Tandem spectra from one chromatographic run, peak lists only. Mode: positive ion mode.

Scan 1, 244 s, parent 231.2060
m/z: 110.0946 115.9621 126.1236 161.1510 161.9568 182.0149 194.1945 208.2063 209.1978 210.1861 212.2084 214.1892 220.2122 222.2043 223.1884 224.2007 225.2012 231.2079
int: 5 4 4 4 4 4 4 5 10 4 4 6 4 5 6 37 10 100

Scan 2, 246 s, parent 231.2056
m/z: 109.0997 123.1157 126.1283 141.0456 142.0572 146.1278 155.0617 166.1385 185.0239 194.1843 208.2016 209.1964 212.2115 216.8960 217.1922 222.2026 224.2004 231.2082
int: 6 6 7 7 7 6 6 7 6 6 10 8 7 8 6 9 12 100

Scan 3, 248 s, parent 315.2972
m/z: 98.0963 107.0842 121.0638 130.9381 156.1744 163.1452 171.1909 181.0332 181.0536 186.9178 188.9011 222.2182 223.8946 224.2363 225.2372 228.0951 298.2722 315.2976
int: 5 9 5 5 12 4 4 4 5 5 5 5 5 100 25 4 5 5

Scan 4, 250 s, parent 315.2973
m/z: 114.0282 119.0834 121.1035 135.1198 139.1117 140.8942 156.1700 158.8897 170.1868 182.1646 224.2346 225.2400 226.2480 241.2579 259.0971 295.1916 298.2674 302.2533
int: 7 6 6 5 5 5 16 6 5 7 100 22 6 5 5 6 6 5

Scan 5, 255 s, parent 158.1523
m/z: 84.0071 91.0571 93.0692 95.0855 96.0824 97.1015 97.9702 98.0923 100.9931 103.1190 110.0981 112.1123 117.0898 120.9521 121.1032 126.1301 128.1390 142.0497
int: 18 14 14 24 15 16 14 29 14 26 26 100 14 15 16 14 20 14

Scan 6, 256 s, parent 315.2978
m/z: 93.0692 112.9281 123.0757 130.0809 137.0936 154.9982 158.1509 163.0359 165.1544 170.1946 177.1660 213.1978 214.9128 234.9783 236.7816 238.2527 239.2597 277.1589
int: 8 8 8 9 7 8 11 10 9 10 8 9 10 9 11 100 29 10

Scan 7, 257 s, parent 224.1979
m/z: 95.0883 98.0963 100.0773 101.9503 125.1153 143.9632 145.0470 151.0520 159.9531 160.1398 161.9426 176.1398 182.1678 182.9045 201.1791 208.2057 210.1846 224.1987
int: 13 12 14 18 12 12 15 12 16 14 15 13 12 16 12 28 21 100

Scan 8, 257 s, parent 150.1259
m/z: 93.0769 103.0596 106.0652 107.0719 108.0895 117.0695 119.0707 120.0824 121.0833 124.0114 132.9682 134.0963 135.1048 136.1052 138.0952 138.1396 148.1118 150.1285
int: 5 3 6 6 6 9 5 8 5 3 5 40 100 14 6 4 5 5

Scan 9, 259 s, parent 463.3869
m/z: 170.0732 221.8834 238.1743 255.0933 260.1338 284.9296 313.8648 333.0624 352.1315 385.1177 388.2603 403.3690 424.7087 445.3783 446.3708 461.1921 461.4066 463.3891
int: 17 18 16 16 15 23 14 17 15 20 14 15 14 28 15 17 15 100

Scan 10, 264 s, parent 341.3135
m/z: 95.1018 97.1074 109.1015 124.1140 125.0952 133.1012 141.1214 159.0758 186.9178 188.9230 231.9526 250.2518 251.2588 255.1407 256.2245 267.2775 268.2755 305.1952
int: 7 8 11 17 9 8 8 9 9 10 7 100 10 8 15 18 10 8

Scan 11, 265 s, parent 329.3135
m/z: 106.8969 121.0595 137.0518 177.1642 181.0253 198.1110 198.9075 231.9255 236.2370 238.2532 238.2869 239.2524 240.2581 240.9372 252.2846 255.2743 256.2833 262.9273
int: 5 6 6 9 5 6 5 6 10 100 6 25 6 6 5 8 10 5

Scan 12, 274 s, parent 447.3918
m/z: 123.0780 157.0991 162.9116 165.0574 173.0474 189.1667 197.1824 212.1967 222.1739 231.1049 232.9268 268.0476 274.8250 317.0319 370.8829 373.1669 427.2183 447.3936
int: 17 17 20 15 19 22 15 22 22 20 17 16 18 15 15 15 17 100

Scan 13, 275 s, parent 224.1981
m/z: 97.9388 101.9505 105.0675 118.0869 119.1208 124.9930 149.0167 154.9117 158.9630 167.9284 171.8923 177.0418 182.1518 184.9532 185.9235 220.2057 222.2185 224.2009
int: 13 50 16 12 14 12 15 12 26 14 13 14 15 14 15 12 14 100

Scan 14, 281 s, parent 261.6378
m/z: 105.0733 116.0695 132.9938 156.0834 173.1342 174.0389 175.1038 181.0687 186.1383 188.9592 205.1539 219.0441 222.1329 226.1164 234.1257 243.1548 252.1052 253.1403
int: 100 68 82 81 72 67 66 68 73 76 73 70 81 73 70 72 78 100

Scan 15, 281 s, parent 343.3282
m/z: 113.0766 131.0052 139.0350 139.1101 144.0329 149.0146 172.9379 184.2101 231.1297 252.2680 253.2687 255.0970 269.2814 272.1564 276.8121 281.1167 300.9623 326.3022
int: 10 15 12 13 11 15 10 10 15 100 14 11 12 14 18 18 10 12

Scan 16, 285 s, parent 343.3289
m/z: 96.0826 97.0702 101.9515 114.9186 123.0825 133.0739 147.0143 166.9422 166.9987 177.0709 192.9077 198.2237 240.0948 252.2659 266.2830 267.9956 280.2393 284.3219
int: 13 11 15 11 11 11 13 11 15 11 16 16 12 18 100 15 12 14

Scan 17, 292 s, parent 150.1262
m/z: 91.0545 92.0525 104.0518 107.0718 108.0501 119.0662 120.0808 122.0994 130.0808 133.0919 134.0970 135.1045 135.9448 136.1077 137.0912 148.1164 150.1290
int: 5 3 5 11 5 5 17 5 5 4 56 100 1 8 4 5 29

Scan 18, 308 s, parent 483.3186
m/z: 158.9656 160.0439 184.0666 193.0791 232.1286 265.8983 275.1617 281.2196 289.0801 297.2067 302.2198 376.1101 408.2818 409.2220 414.2902 437.2687 439.3020 483.3246
int: 15 14 14 14 31 18 14 15 13 15 15 15 14 14 14 14 14 100

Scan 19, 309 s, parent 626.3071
m/z: 105.0797 123.0847 128.9509 162.0188 177.0952 209.1291 241.0610 309.0916 328.1123 351.2018 352.1794 377.2025 461.2505 478.2680 479.2591 480.2609 481.2534 481.2896
int: 15 13 12 14 12 15 19 12 19 14 37 13 18 12 100 33 16 14

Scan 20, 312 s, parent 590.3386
m/z: 109.0432 128.9529 130.0854 138.0927 184.0721 185.0773 199.1543 298.8965 324.8859 351.1973 357.1976 358.1649 374.8443 379.1413 440.9460 478.8199 514.2521 572.3403
int: 11 11 10 10 100 11 13 11 11 12 10 11 13 15 11 12 11 14

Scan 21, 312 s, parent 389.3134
m/z: 122.0994 148.1175 164.1446 178.1591 178.8892 200.2343 218.1872 219.1951 222.2121 303.2233 328.2593 329.2584 334.2717 346.2744 347.2737 372.2919 387.3017 389.3107
int: 6 7 12 19 8 7 10 11 7 7 20 7 11 100 24 11 11 15

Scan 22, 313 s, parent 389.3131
m/z: 164.1427 166.1582 178.1575 210.9108 218.1882 219.1957 259.9051 276.1951 290.2094 328.2647 329.2631 332.2483 346.2721 347.2775 348.2796 372.2869 373.2965 387.2973
int: 5 9 20 5 6 7 5 9 13 16 6 5 100 28 7 5 5 9

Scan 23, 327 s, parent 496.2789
m/z: 104.1059 104.1248 105.1085 124.9970 157.1037 166.0531 181.0305 184.0710 185.0826 192.9375 211.1392 256.1265 298.8996 371.1808 392.8569 402.0937 478.1968 496.2754
int: 72 15 20 28 16 18 18 100 19 16 15 17 18 16 18 17 15 22

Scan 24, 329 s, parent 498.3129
m/z: 104.1075 125.0007 169.0752 184.0723 185.0751 191.1754 231.0986 233.1544 240.0975 249.1489 251.1256 257.1089 258.1044 266.9764 364.2511 411.1964 448.2968 498.3188
int: 35 7 7 100 6 8 7 8 8 7 6 6 6 7 6 6 10 11

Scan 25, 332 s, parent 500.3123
m/z: 104.1078 119.0881 125.0018 146.9853 168.0755 184.0778 201.1650 267.0482 273.2303 317.2054 331.2523 331.9264 372.2523 392.7317 443.2188 471.2212 483.3079 498.3471
int: 100 16 11 19 15 28 13 13 14 17 20 13 14 18 16 11 13 17

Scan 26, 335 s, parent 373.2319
m/z: 109.1057 146.0120 157.0067 172.0329 196.0241 251.9021 261.9244 268.1777 268.2617 269.2629 270.2692 271.2959 275.8418 310.1571 320.9486 338.1663 356.1738 371.2390
int: 14 13 13 13 20 16 14 14 100 37 14 13 13 15 17 13 15 13

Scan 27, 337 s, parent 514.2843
m/z: 104.1083 123.1152 124.0821 146.9825 149.0551 184.0744 217.1938 243.0668 256.9076 309.2404 331.2190 340.1523 360.8628 455.2166 456.1316 456.2197 457.2136 512.3715
int: 35 10 9 9 8 21 9 8 8 11 11 8 8 100 12 31 11 8

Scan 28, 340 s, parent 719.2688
m/z: 132.9821 158.9619 237.0148 260.9338 286.9051 311.2559 329.0590 373.1940 381.9608 391.2505 392.0145 396.1669 409.0264 410.0333 411.0340 412.0370 437.1855 515.8522
int: 8 9 17 6 10 11 8 7 8 6 8 8 100 12 7 8 8 7

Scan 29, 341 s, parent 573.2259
m/z: 104.1049 137.0590 218.9496 220.9478 253.0727 270.9951 309.8773 320.1725 331.1804 352.9012 360.2595 360.8755 367.9456 409.2182 457.9457 483.1949 490.2991 573.2319
int: 11 8 11 9 9 9 14 9 13 10 9 8 12 10 14 9 12 100

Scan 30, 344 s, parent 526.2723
m/z: 59.0067 104.1109 105.1103 120.0828 135.1157 155.0183 168.0783 184.0789 185.9873 186.9806 309.2385 341.2701 385.2076 419.9073 429.2365 430.1730 463.2674 501.7921
int: 10 10 9 9 10 9 100 15 15 10 12 12 9 11 16 9 9 10

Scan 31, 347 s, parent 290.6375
m/z: 104.1073 112.9899 150.0285 167.0521 174.0457 180.9558 184.0733 185.0723 208.0045 210.9666 226.0138 232.0763 238.0875 252.0974 256.9106 261.1031 275.0980 282.1304
int: 48 47 15 17 16 34 100 14 22 24 18 15 14 15 18 14 14 15

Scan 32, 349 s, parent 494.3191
m/z: 111.0808 131.0471 142.0850 155.0117 158.9926 173.0167 184.0707 203.0431 220.9332 225.0720 234.9992 258.0987 288.9271 317.2471 340.9014 371.2000 428.1718 448.6728
int: 9 12 8 9 8 9 100 10 10 9 9 10 9 10 10 8 10 9

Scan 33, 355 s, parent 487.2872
m/z: 104.1067 121.1032 149.1306 161.1331 181.0760 259.0848 284.9124 296.9368 315.0078 325.0978 363.2680 376.2253 389.3271 399.2620 406.3076 484.2089 485.2029 487.2918
int: 11 9 10 10 9 9 9 9 9 9 10 9 11 11 12 10 9 100

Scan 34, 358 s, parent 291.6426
m/z: 104.1089 105.0033 105.0705 112.9919 124.9992 162.9458 166.0651 180.9582 181.0268 184.0723 185.0732 192.9563 198.9677 210.9672 211.0632 226.0110 240.0992 258.0447
int: 30 13 16 34 26 31 26 28 26 100 11 28 31 19 17 12 61 17

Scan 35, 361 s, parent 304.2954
m/z: 91.0553 112.9899 125.0018 131.0056 136.9310 148.9903 150.0488 151.0476 154.9369 154.9963 181.0258 181.0472 182.0314 190.0139 212.2368 213.2409 214.2452 257.2024
int: 69 12 14 13 12 12 14 15 15 13 14 12 14 13 100 42 21 16

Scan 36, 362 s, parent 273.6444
m/z: 94.0666 97.9940 99.9911 104.1078 124.9994 130.9998 137.0024 139.0348 162.9442 166.0646 180.9519 181.0263 184.0728 204.9228 229.0253 238.1562 240.1019 251.1325
int: 25 27 26 61 37 28 24 46 66 37 33 35 100 25 26 25 34 32

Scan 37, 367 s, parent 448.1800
m/z: 119.9190 122.0291 161.0952 184.0809 193.0843 217.9830 241.0760 249.0735 295.1067 295.1511 301.0648 311.1693 330.0718 347.1031 393.3191 419.3113 430.1773 448.1828
int: 6 8 7 8 7 7 7 6 9 7 7 13 7 7 6 9 12 100

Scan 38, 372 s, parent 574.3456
m/z: 98.9835 104.1083 140.0692 142.9361 151.1844 184.0723 185.0779 185.1266 186.0810 242.9962 252.0953 258.1112 259.1303 307.1564 307.2017 308.2252 372.0721 428.8657
int: 8 14 9 9 10 100 32 8 19 8 8 21 8 8 8 8 9 9

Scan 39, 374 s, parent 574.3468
m/z: 107.0863 124.9981 184.0724 185.0749 220.9385 228.1312 259.1098 269.0356 310.9414 348.8520 349.9047 423.2453 469.2488 519.0840 521.2491 540.2947 564.3055 574.3392
int: 13 12 100 13 12 12 18 14 12 12 11 12 12 14 12 13 16 11

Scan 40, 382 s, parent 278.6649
m/z: 104.1078 112.9913 113.0150 124.9996 135.9288 145.0106 154.9389 162.9438 167.0500 167.0732 184.0747 192.9585 208.0034 210.9678 236.9809 240.0293 261.1606 273.0043
int: 81 36 24 24 35 23 46 56 23 26 100 38 30 59 33 34 24 34

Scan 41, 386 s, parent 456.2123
m/z: 126.9473 145.9711 171.1492 193.0623 224.0000 257.0803 259.0465 290.0347 306.0789 307.0826 336.8976 344.2468 360.0699 395.2122 454.1918 454.2095 454.3446 456.2184
int: 2 3 3 2 4 4 3 3 2 2 3 3 2 2 5 2 2 100

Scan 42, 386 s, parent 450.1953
m/z: 180.9529 181.9770 204.9622 222.9695 243.1385 268.9899 272.0308 284.9091 287.1778 325.1840 329.1762 331.1933 366.1414 371.1586 379.1688 432.1877 434.1856 450.2000
int: 4 4 4 4 3 4 5 3 4 4 4 6 4 3 4 11 3 100

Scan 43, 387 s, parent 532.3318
m/z: 104.1078 105.1102 146.9796 164.9934 246.0987 262.9235 263.0918 263.2048 427.2571 436.2408 450.2029 471.1551 471.2826 472.2863 473.2621 474.2650 475.2994 498.2847
int: 49 13 13 10 9 9 9 8 13 8 16 8 100 55 28 14 8 8

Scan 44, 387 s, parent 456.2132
m/z: 129.0703 143.0855 147.9977 200.9416 205.0502 218.9016 227.0139 241.2024 245.1469 266.0305 266.0630 317.1621 344.1907 371.1502 406.1706 428.2543 454.1960 456.2151
int: 4 5 5 4 5 5 5 4 5 4 4 4 4 4 4 5 8 100

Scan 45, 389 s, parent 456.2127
m/z: 104.1047 119.0924 145.0493 163.1223 184.0744 223.0288 229.0368 295.1957 299.8919 301.1650 314.0337 352.2165 366.0690 399.2421 402.2022 414.1965 445.2949 456.2176
int: 16 13 14 13 18 13 20 19 13 14 20 15 22 17 21 32 15 100

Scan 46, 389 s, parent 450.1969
m/z: 123.0381 163.9648 184.0771 199.1629 219.9810 235.1339 240.9865 255.1438 270.0288 294.0888 349.2348 370.0934 405.1812 405.2573 432.1711 433.1950 440.1819 450.1999
int: 18 14 10 10 12 12 9 15 12 12 11 11 13 15 12 13 13 100

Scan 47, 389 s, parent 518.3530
m/z: 104.1081 105.1041 107.9654 146.9842 171.0893 196.0770 275.2306 276.1228 298.1196 329.6602 445.2682 451.2169 459.2845 460.2889 461.2809 488.8317 489.8531 518.3573
int: 21 6 5 7 5 6 5 6 5 5 6 5 100 27 5 5 6 9

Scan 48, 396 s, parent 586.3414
m/z: 104.1072 184.0755 205.0935 225.1115 226.9486 267.1263 320.2505 413.9700 437.2363 459.2859 460.2890 461.0424 461.2888 483.2818 505.1992 518.3591 519.3629 520.3670
int: 60 24 12 10 16 11 12 13 33 100 25 13 14 11 14 95 21 12

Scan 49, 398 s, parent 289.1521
m/z: 104.1071 112.9908 118.9184 131.0019 136.9276 145.9422 154.9411 162.9450 166.0636 180.9547 181.9689 184.0730 192.9550 208.0046 210.9670 214.0937 232.0738 273.1380
int: 100 45 45 18 41 20 23 43 20 29 29 63 42 22 31 19 18 21

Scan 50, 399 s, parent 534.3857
m/z: 104.1079 105.1124 124.9986 184.0714 190.1919 194.9333 199.0340 258.1104 262.9137 305.2199 367.1555 395.0545 397.1498 471.2691 472.2931 473.2950 475.2921 534.3910
int: 100 13 9 87 18 12 15 16 11 10 11 11 11 11 15 19 10 50

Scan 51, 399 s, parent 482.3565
m/z: 99.0409 104.1077 104.1251 124.9975 168.0781 185.0886 194.9336 240.0640 341.2995 344.1734 374.1250 403.1972 421.4053 464.3646 465.3430 479.3176 480.2065 480.4075
int: 15 100 19 14 27 15 15 15 14 17 14 15 25 14 14 15 25 15

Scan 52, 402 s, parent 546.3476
m/z: 104.1090 146.9812 184.0744 206.0497 283.1388 283.2292 293.1313 341.3055 342.3012 485.2826 486.3094 487.2794 488.2798 489.2863 521.8275 530.3544 543.4322 544.3605
int: 76 100 38 27 24 24 31 64 28 38 48 55 34 23 26 28 25 24

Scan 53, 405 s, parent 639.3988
m/z: 123.0798 157.0986 197.0838 210.1397 226.9478 289.1398 293.1435 335.1383 351.0998 367.2304 487.2916 551.3617 555.8825 571.4462 599.8503 637.3707 637.4281 639.4049
int: 16 19 15 20 17 17 16 17 16 19 19 16 17 17 16 17 35 100

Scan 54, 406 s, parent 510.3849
m/z: 104.1077 166.0651 173.0810 184.0697 185.0606 206.9325 236.9099 240.1095 273.9341 324.8964 355.1278 399.7228 429.3259 433.3145 465.2299 472.2921 508.3161 508.3749
int: 100 14 11 32 10 13 11 11 11 10 11 13 12 13 12 13 17 29

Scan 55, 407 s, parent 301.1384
m/z: 98.9898 104.1070 109.1058 112.9929 124.9978 131.0020 136.9271 154.9365 162.9439 163.9510 180.9522 184.0750 192.9576 198.9638 210.9647 217.9933 222.9935 244.0240
int: 47 72 45 92 95 42 48 45 89 71 68 100 50 60 62 51 40 57

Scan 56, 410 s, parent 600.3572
m/z: 104.1074 184.0723 249.1404 266.0611 330.9071 332.2340 341.3030 350.8967 399.3071 415.8479 471.2700 473.3035 474.2846 475.2965 532.3806 533.3719 546.3594 597.2781
int: 20 17 19 16 18 17 17 19 16 25 20 100 16 20 85 59 18 18

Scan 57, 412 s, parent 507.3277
m/z: 104.1088 109.0998 125.0017 148.0664 166.0630 184.0730 185.0723 191.1351 212.0816 220.9306 296.3061 387.2781 396.2316 419.2158 446.2717 451.2004 492.3651 507.3311
int: 100 4 21 5 6 41 4 4 4 4 3 4 5 4 4 3 3 35

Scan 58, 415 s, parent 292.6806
m/z: 104.1070 112.9909 136.9289 149.0359 158.0379 162.9446 184.0703 192.9566 198.9671 210.9667 222.0166 236.9878 246.9876 255.0026 255.7896 275.1724 282.1177 284.2108
int: 48 68 23 25 34 38 100 91 39 47 48 41 22 27 23 62 25 28

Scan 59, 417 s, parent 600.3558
m/z: 104.1076 105.9174 164.9521 243.9392 267.0506 269.2275 398.8913 429.2760 451.2609 473.2972 473.3693 474.3000 475.3055 489.2662 532.1224 532.3015 532.3708 533.3746
int: 67 10 11 10 10 14 11 11 24 100 15 43 12 14 11 10 99 49

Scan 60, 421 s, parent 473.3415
m/z: 135.0022 141.0742 174.0987 185.0993 187.0593 194.9445 200.9496 263.0660 269.9145 292.9093 322.8841 325.2164 329.2124 387.1628 405.1694 412.8731 417.3050 473.3443
int: 5 7 7 7 6 6 12 6 6 5 6 5 7 7 5 5 6 100

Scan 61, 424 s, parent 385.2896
m/z: 116.0758 183.9507 186.9182 242.1037 243.0553 301.1796 309.1863 311.1843 325.3391 358.9311 367.3886 385.2898
int: 10 8 9 8 11 8 10 7 13 12 18 100

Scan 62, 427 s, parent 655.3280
m/z: 116.1059 146.9832 200.9509 226.9553 244.9736 290.9106 319.2333 369.9031 376.9254 392.8745 400.2142 494.3488 508.4216 522.2687 551.1985 597.3313 610.2414 653.3101
int: 69 77 65 74 88 85 98 100 57 92 66 55 60 60 68 55 69 60

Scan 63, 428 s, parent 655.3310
m/z: 164.9165 221.1513 224.1029 226.9452 266.1217 297.2317 317.1412 335.2227 376.3022 385.9102 401.2246 434.2640 472.9199 492.8525 505.1536 627.3033 649.8228 655.3337
int: 14 12 12 10 14 11 10 10 13 12 13 17 13 11 18 13 14 100

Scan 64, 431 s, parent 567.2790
m/z: 105.1081 138.9778 158.9653 184.0752 239.1578 243.0080 278.9109 288.1801 294.8776 317.8895 341.2841 351.2459 365.2087 382.3412 418.0489 444.0566 565.1138 567.2829
int: 7 5 7 11 6 8 9 7 8 7 6 5 6 9 6 6 7 100

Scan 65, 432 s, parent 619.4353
m/z: 158.9577 159.9730 209.1287 230.9896 262.9239 288.9239 307.1521 395.8967 396.8556 398.9016 417.2354 440.1649 533.3821 548.3920 556.8600 564.2956 617.3047 619.4371
int: 11 11 13 13 11 15 11 10 12 14 10 15 11 10 11 11 11 100

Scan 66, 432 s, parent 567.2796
m/z: 104.1076 184.0711 211.0875 226.9534 258.0992 258.9312 262.9304 279.9157 288.9274 294.9222 347.8898 354.9861 355.9882 371.1892 477.2842 540.6138 565.2986 567.2795
int: 14 27 12 22 11 12 11 11 10 12 10 39 10 11 15 10 10 100

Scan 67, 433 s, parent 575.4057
m/z: 125.0151 126.0877 184.0744 228.9104 245.1130 287.2317 288.9250 304.9095 305.2264 305.9014 349.1753 369.3303 415.3313 474.8308 515.3149 519.3650 573.3840 575.4115
int: 19 13 27 13 15 13 22 15 14 17 13 27 14 13 16 14 14 100

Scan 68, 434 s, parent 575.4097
m/z: 104.1047 146.9791 148.9824 174.1012 298.9070 305.9105 306.9255 311.1448 313.6740 356.8519 369.3407 372.2290 467.2804 515.3067 517.3033 519.3376 573.4123 575.4111
int: 11 10 11 10 12 12 12 10 10 11 21 12 10 17 12 13 12 100

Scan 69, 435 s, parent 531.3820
m/z: 104.1088 135.1202 200.9443 243.9369 262.9136 283.8958 310.8609 324.8972 345.1153 376.2102 378.0925 443.3405 471.2818 473.3140 474.2966 515.3503 525.6388 531.3878
int: 13 14 14 12 14 11 11 11 16 13 11 12 13 27 11 12 12 100

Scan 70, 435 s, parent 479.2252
m/z: 104.1075 162.9421 177.0894 192.9408 260.0695 261.0365 266.1838 273.1778 297.0556 343.2323 356.2172 357.3073 375.3383 432.2184 438.2262 447.2125 465.2526 479.2275
int: 15 7 9 7 6 7 8 6 6 8 6 7 10 6 8 6 6 100

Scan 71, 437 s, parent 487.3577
m/z: 158.9632 200.9452 204.9314 220.9359 227.0959 231.9441 232.9241 288.9315 306.1632 339.1047 351.2433 361.2575 368.2016 374.9072 401.2977 402.2471 417.2123 487.3644
int: 7 7 9 8 7 10 7 7 8 8 7 9 10 8 7 8 8 100

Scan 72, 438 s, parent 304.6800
m/z: 130.9996 191.0764 226.0169 232.9570 238.9445 254.9913 257.2303 262.9304 274.1257 303.0122 303.1566 304.6770
int: 87 59 66 72 100 70 87 46 70 26 25 95

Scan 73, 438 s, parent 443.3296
m/z: 165.0957 188.9121 220.9296 226.9454 251.1604 256.9591 274.9138 287.0159 329.0932 365.2052 367.2238 369.1828 389.2998 396.2139 432.2098 439.7103 441.2892 443.3348
int: 9 7 5 6 10 5 5 5 5 7 5 7 6 8 6 9 5 100

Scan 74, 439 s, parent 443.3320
m/z: 106.9523 137.1284 181.0865 195.1387 224.9437 248.0534 265.0997 288.9134 300.9193 327.1819 359.2653 402.3253 405.1405 407.3347 441.2285 441.2675 441.3093 443.3318
int: 10 8 8 12 9 9 9 5 6 7 7 7 8 6 8 7 5 100

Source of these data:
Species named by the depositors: Scleractinia
Mass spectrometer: maXis
Preparation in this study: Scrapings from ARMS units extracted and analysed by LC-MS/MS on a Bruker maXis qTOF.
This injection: method: maXis qTOF LC-MS; material: ARMS unit scrapings; setting: coral reef with pH gradient, Papua New Guinea
Dataset: Papua New Guinea pH gradient ARMS
Accession: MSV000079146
